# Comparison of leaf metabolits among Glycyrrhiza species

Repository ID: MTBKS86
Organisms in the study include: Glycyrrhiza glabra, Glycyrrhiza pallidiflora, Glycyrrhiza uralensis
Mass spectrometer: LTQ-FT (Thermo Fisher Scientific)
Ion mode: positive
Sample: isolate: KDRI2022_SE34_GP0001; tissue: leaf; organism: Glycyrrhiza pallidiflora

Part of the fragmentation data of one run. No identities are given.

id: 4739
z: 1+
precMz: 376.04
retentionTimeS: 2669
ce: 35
mz: [307.98]
relInt: [999]

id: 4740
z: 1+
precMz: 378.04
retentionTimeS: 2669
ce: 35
mz: [309.94]
relInt: [999]

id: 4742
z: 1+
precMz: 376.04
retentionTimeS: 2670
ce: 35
mz: [307.97]
relInt: [999]

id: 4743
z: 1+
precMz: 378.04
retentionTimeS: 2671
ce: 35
mz: [309.98]
relInt: [999]

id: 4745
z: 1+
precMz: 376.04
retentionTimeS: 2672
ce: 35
mz: [307.95]
relInt: [999]

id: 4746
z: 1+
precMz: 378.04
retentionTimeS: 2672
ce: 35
mz: [309.95]
relInt: [999]

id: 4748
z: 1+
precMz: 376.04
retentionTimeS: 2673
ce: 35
mz: [307.98]
relInt: [999]

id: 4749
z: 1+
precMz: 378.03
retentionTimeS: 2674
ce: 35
mz: [309.96]
relInt: [999]

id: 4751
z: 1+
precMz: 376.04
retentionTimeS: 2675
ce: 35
mz: [307.96]
relInt: [999]

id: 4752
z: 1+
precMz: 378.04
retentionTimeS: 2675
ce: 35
mz: [309.98]
relInt: [999]

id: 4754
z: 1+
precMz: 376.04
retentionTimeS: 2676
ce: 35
mz: [307.96]
relInt: [999]

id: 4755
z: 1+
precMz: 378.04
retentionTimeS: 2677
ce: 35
mz: [309.97]
relInt: [999]

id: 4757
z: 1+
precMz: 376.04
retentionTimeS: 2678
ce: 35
mz: [307.98]
relInt: [999]

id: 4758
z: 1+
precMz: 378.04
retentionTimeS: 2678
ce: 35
mz: [309.99]
relInt: [999]

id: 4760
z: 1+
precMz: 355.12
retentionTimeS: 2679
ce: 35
mz: [299.11]
relInt: [999]

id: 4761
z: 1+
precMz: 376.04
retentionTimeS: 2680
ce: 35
mz: [307.99]
relInt: [999]

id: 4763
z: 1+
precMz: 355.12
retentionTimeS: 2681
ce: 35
mz: [299.08]
relInt: [999]

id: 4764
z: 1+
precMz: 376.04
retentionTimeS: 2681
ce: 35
mz: [307.96]
relInt: [999]

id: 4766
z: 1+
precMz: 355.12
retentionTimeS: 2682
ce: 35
mz: [299.09]
relInt: [999]

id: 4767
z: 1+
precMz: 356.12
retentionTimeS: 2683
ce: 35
mz: [300.07,299.10]
relInt: [999,326]

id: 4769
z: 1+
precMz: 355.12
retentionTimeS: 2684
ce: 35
mz: [299.10]
relInt: [999]

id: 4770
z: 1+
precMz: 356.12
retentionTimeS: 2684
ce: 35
mz: [300.07,299.10]
relInt: [999,449]

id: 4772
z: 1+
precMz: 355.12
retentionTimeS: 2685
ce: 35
mz: [299.11]
relInt: [999]

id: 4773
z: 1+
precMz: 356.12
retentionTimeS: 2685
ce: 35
mz: [300.11,299.16]
relInt: [999,742]

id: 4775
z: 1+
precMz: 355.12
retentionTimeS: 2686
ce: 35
mz: [299.10]
relInt: [999]

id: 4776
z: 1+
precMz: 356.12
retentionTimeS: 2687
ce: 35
mz: [300.10,299.16]
relInt: [894,999]

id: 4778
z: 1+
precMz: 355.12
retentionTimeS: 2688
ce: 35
mz: [299.07]
relInt: [999]

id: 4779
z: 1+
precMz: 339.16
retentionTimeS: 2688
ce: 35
mz: [321.19,267.11]
relInt: [999,38]

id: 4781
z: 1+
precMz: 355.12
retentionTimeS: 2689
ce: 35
mz: [299.12]
relInt: [999]

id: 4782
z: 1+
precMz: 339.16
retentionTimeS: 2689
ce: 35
mz: [321.18,267.18]
relInt: [999,37]

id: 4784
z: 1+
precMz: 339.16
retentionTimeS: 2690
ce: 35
mz: [321.18,267.13]
relInt: [999,36]

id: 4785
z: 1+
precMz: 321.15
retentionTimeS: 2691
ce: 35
mz: [303.15,293.17,289.16,279.12,267.11,265.12,261.14,253.12,251.19,243.14,237.13,225.18,211.14,203.23]
relInt: [173,174,42,167,595,106,45,168,60,999,47,41,76,83]

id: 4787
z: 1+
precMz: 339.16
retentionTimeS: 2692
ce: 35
mz: [321.20,267.12]
relInt: [999,31]

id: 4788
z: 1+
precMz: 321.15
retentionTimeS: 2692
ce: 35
mz: [303.24,293.16,289.14,279.10,267.11,265.23,261.11,253.09,251.18,243.15,237.11,225.10,211.09,203.13]
relInt: [184,169,48,182,608,105,43,161,60,999,47,40,76,75]

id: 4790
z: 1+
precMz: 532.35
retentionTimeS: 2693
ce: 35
mz: [523.01,515.10,504.06,497.36,483.94,477.57,472.26,443.31,424.39,401.24,374.32,370.28,353.40,344.13]
relInt: [284,290,248,999,256,352,545,260,237,497,378,252,968,329]

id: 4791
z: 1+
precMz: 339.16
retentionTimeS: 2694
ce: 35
mz: [321.15,267.11]
relInt: [999,30]

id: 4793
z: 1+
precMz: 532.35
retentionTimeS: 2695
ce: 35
mz: [515.12,514.20,504.99,497.35,475.61,473.15,472.14,455.16,442.23,353.23,341.42,333.25,276.29,273.18]
relInt: [183,332,245,999,272,286,140,169,170,483,155,154,133,230]

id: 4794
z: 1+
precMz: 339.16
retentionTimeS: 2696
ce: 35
mz: [321.17,267.17]
relInt: [999,33]

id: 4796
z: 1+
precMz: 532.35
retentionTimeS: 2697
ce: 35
mz: [515.24,514.46,504.26,500.27,497.23,488.34,473.24,472.25,434.05,387.57,353.24,332.19,284.03,211.16]
relInt: [375,116,172,128,999,125,250,106,190,132,179,104,99,107]

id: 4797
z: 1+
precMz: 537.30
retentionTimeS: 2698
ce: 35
mz: [519.43,481.40,429.19,376.17,375.34,279.41,259.12,203.19,185.11]
relInt: [61,68,86,36,604,37,999,838,268]

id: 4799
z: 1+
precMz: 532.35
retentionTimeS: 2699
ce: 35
mz: [532.36,515.36,514.22,502.34,497.25,487.37,472.05,416.90,393.50,371.35,350.07,349.37,335.52,284.71]
relInt: [182,455,607,356,999,193,248,256,220,395,190,388,254,311]

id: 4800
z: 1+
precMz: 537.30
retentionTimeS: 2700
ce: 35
mz: [519.32,481.12,429.24,376.11,375.31,259.07,203.14,184.95]
relInt: [86,85,114,32,709,999,910,295]

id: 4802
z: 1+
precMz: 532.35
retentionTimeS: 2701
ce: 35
mz: [518.15,514.40,497.41,488.36,478.26,476.49,475.08,472.38,426.62,374.15,371.34,354.38,286.97,216.90]
relInt: [452,999,363,288,237,246,379,319,218,247,414,259,242,323]

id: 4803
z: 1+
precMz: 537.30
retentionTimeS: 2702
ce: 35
mz: [519.39,481.26,429.21,375.34,357.29,259.11,203.08,185.08]
relInt: [100,76,52,551,76,834,999,198]

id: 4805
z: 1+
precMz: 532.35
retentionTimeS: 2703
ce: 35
mz: [518.09,515.22,514.21,504.34,497.32,472.22,467.54,414.40,384.15,353.31,322.45,263.26,251.17,197.08]
relInt: [254,809,999,137,576,117,194,232,115,177,175,115,189,135]

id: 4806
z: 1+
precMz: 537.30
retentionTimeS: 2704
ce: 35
mz: [519.36,481.33,429.23,375.35,259.10,203.14,185.11]
relInt: [124,146,73,744,825,999,271]

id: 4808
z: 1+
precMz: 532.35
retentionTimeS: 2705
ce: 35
mz: [515.41,514.48,505.16,504.28,497.36,473.32,472.32,458.73,401.23,370.03,353.20,349.37,304.70,283.35]
relInt: [336,767,157,262,999,393,364,177,186,205,245,187,193,182]

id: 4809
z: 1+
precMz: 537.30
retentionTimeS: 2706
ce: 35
mz: [519.38,481.21,429.44,375.35,357.31,259.18,203.02,185.11]
relInt: [128,204,86,767,73,999,935,282]

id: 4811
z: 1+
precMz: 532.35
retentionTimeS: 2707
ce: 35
mz: [517.43,514.44,504.28,497.24,488.43,473.25,440.05,428.49,412.91,410.46,393.59,371.31,353.33,349.41]
relInt: [365,999,479,416,377,279,282,323,333,328,329,371,964,783]

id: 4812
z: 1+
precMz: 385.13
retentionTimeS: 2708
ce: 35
mz: [329.10]
relInt: [999]

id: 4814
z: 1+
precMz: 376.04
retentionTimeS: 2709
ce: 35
mz: [307.99]
relInt: [999]

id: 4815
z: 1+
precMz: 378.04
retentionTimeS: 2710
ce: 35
mz: [309.99]
relInt: [999]

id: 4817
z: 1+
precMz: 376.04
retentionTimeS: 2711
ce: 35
mz: [307.98]
relInt: [999]

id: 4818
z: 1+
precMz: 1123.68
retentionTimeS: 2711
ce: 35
mz: [1105.64,1095.63,1065.63,1037.66,994.60]
relInt: [239,34,999,37,73]

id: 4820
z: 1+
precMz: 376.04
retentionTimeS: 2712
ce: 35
mz: [307.95]
relInt: [999]

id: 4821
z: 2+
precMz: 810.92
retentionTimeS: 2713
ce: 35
mz: [1221.59,1165.56,1164.52,1065.52,994.45,793.63,788.20,737.44,736.59,727.74,722.62,680.05,666.48,665.84]
relInt: [78,95,160,80,45,75,200,57,999,55,135,500,53,83]

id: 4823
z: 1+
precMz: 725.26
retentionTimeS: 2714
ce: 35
mz: [707.18,689.26,669.12,651.14,649.19,633.20,593.21,371.18,315.11]
relInt: [862,205,804,999,125,95,31,58,43]

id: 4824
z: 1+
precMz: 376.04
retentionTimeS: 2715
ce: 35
mz: [307.98]
relInt: [999]

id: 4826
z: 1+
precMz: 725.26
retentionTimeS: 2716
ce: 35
mz: [707.17,689.19,669.13,651.15,649.17,633.25,371.15,355.20,315.15]
relInt: [811,144,880,999,126,93,59,34,53]

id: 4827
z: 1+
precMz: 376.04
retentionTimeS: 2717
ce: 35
mz: [307.96]
relInt: [999]
